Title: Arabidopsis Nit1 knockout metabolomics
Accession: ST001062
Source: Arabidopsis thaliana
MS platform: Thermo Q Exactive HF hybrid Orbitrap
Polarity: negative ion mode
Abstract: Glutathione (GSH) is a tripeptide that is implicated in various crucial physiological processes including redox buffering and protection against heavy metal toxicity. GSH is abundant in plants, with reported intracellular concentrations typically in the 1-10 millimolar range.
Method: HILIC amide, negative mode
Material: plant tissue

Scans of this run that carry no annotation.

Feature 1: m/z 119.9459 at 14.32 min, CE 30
strong (>30%): 61.987
weak (<5%): 100.269 77.470 68.624 67.965

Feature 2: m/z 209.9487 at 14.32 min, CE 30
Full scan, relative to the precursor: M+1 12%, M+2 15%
strong (>30%): 209.949 61.987

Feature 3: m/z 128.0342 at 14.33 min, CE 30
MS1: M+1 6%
strong (>30%): 128.034
weak (<5%): 120.801 100.387 84.519 83.500 75.513 69.333 54.228

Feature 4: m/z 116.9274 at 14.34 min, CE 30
strong (>30%): 116.927
medium (5-30%): 99.925
weak (<5%): 73.028

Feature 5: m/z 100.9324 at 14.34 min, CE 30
strong (>30%): 100.932
medium (5-30%): 73.028 59.012

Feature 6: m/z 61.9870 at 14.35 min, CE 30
strong (>30%): 61.987

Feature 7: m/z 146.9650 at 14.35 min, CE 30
strong (>30%): 61.987

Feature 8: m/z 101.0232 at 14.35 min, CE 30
strong (>30%): 82.874 73.028 71.895 59.013

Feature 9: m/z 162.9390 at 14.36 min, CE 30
strong (>30%): 61.987
weak (<5%): 116.920

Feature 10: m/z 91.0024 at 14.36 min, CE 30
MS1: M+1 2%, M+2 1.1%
strong (>30%): 74.617

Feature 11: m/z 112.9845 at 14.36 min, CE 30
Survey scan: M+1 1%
strong (>30%): 98.668 75.348 68.994

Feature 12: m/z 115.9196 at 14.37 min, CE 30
strong (>30%): 115.920 111.902 69.950

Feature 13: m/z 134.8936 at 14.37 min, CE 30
strong (>30%): 134.894
weak (<5%): 127.571 116.765 82.427

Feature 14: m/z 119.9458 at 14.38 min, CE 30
strong (>30%): 61.987
weak (<5%): 96.889 76.452 66.318

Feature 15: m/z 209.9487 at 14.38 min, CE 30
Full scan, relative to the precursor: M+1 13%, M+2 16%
strong (>30%): 209.949 61.987

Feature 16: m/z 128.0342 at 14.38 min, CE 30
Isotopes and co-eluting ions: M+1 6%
strong (>30%): 128.034
weak (<5%): 100.049 96.923 82.028

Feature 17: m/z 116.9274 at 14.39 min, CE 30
strong (>30%): 116.927
medium (5-30%): 99.925
weak (<5%): 73.028

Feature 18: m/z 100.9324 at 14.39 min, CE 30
strong (>30%): 100.933
medium (5-30%): 73.028
weak (<5%): 54.036

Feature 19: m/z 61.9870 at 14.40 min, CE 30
strong (>30%): 61.987

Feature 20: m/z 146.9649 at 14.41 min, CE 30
strong (>30%): 61.987

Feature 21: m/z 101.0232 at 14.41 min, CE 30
strong (>30%): 101.024 81.926 73.028 59.013

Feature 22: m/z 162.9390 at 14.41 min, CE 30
strong (>30%): 61.987
weak (<5%): 116.920

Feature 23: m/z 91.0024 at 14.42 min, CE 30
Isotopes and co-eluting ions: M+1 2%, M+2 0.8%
strong (>30%): 79.397 69.222 68.157 64.400 50.548

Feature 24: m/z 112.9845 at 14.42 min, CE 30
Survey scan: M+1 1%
strong (>30%): 110.177 86.505 68.994 54.146 53.964 53.201 52.225

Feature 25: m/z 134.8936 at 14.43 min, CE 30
strong (>30%): 134.894
weak (<5%): 116.271 72.298

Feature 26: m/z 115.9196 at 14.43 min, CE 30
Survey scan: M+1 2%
strong (>30%): 115.920
medium (5-30%): 89.013 66.162 60.542

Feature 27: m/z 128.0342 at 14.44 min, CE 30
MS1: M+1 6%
strong (>30%): 128.034
weak (<5%): 82.028 71.064 54.055

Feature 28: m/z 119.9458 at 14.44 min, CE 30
strong (>30%): 61.987
weak (<5%): 101.278 75.700 64.720 50.703

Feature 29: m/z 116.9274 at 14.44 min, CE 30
strong (>30%): 116.927
medium (5-30%): 99.925 73.028
weak (<5%): 86.075

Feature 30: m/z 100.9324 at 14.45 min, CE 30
strong (>30%): 100.932
medium (5-30%): 73.028
weak (<5%): 59.013 52.025

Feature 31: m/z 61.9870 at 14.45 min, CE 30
strong (>30%): 61.987

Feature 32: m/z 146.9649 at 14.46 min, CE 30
strong (>30%): 61.987

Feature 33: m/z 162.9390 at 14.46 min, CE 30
strong (>30%): 61.987
weak (<5%): 116.920

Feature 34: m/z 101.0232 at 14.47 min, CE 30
strong (>30%): 101.024 73.028 59.013
medium (5-30%): 79.973

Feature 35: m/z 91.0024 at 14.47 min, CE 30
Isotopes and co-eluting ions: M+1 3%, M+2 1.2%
strong (>30%): 82.629 69.934 51.561

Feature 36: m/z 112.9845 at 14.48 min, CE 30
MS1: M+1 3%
strong (>30%): 86.414 86.327 82.945 82.778 72.003 70.341 68.995 59.126 57.302

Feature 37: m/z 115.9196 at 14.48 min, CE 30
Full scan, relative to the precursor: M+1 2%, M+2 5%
strong (>30%): 115.920 105.394 101.877 93.606 71.229 67.839 63.202

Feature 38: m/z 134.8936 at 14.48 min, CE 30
strong (>30%): 134.894
weak (<5%): 124.346 73.616 64.995 64.784

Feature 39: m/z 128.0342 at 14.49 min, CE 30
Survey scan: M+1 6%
strong (>30%): 128.034
weak (<5%): 93.409 77.870 74.175 52.559

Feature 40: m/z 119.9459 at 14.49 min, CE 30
strong (>30%): 61.987
weak (<5%): 119.946

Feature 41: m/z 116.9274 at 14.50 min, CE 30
strong (>30%): 116.927
medium (5-30%): 99.925 73.028
weak (<5%): 81.900

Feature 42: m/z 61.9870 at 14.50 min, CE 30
strong (>30%): 61.987

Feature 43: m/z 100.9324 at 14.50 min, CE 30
strong (>30%): 100.932
weak (<5%): 73.028 52.040

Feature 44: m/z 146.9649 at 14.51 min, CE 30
strong (>30%): 61.987

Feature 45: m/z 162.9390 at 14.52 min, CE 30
strong (>30%): 61.987
weak (<5%): 116.920

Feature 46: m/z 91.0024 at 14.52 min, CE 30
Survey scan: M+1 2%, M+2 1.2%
strong (>30%): 72.614

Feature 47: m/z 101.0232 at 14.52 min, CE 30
strong (>30%): 75.968 73.028 59.943 59.012

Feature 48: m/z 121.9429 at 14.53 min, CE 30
strong (>30%): 61.987
medium (5-30%): 98.942 68.091

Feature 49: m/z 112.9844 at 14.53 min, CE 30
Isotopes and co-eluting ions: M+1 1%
strong (>30%): 96.971 92.069 68.995 62.694

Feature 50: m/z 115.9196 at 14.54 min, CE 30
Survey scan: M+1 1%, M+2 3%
strong (>30%): 116.070 116.024 115.919 115.054

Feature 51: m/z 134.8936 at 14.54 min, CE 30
strong (>30%): 134.894
weak (<5%): 101.446

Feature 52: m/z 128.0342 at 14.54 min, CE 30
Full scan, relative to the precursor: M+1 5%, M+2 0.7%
strong (>30%): 128.034
weak (<5%): 71.993 70.672 57.975 51.426

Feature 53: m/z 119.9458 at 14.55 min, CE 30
strong (>30%): 61.987
weak (<5%): 101.462 88.242 78.690 74.458

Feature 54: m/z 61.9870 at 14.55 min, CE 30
strong (>30%): 61.987

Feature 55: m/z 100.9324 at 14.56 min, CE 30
strong (>30%): 100.932
weak (<5%): 73.028 71.012 59.012

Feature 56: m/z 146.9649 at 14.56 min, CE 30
strong (>30%): 61.987

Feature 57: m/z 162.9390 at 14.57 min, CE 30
strong (>30%): 61.987
weak (<5%): 116.920

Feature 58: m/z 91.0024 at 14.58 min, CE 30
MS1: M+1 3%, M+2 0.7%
strong (>30%): 51.069 50.738 50.584

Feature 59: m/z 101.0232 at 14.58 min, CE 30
strong (>30%): 101.023 73.028 66.086 59.013 56.899

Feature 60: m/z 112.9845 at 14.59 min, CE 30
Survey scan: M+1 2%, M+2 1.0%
strong (>30%): 68.994 55.922 52.909
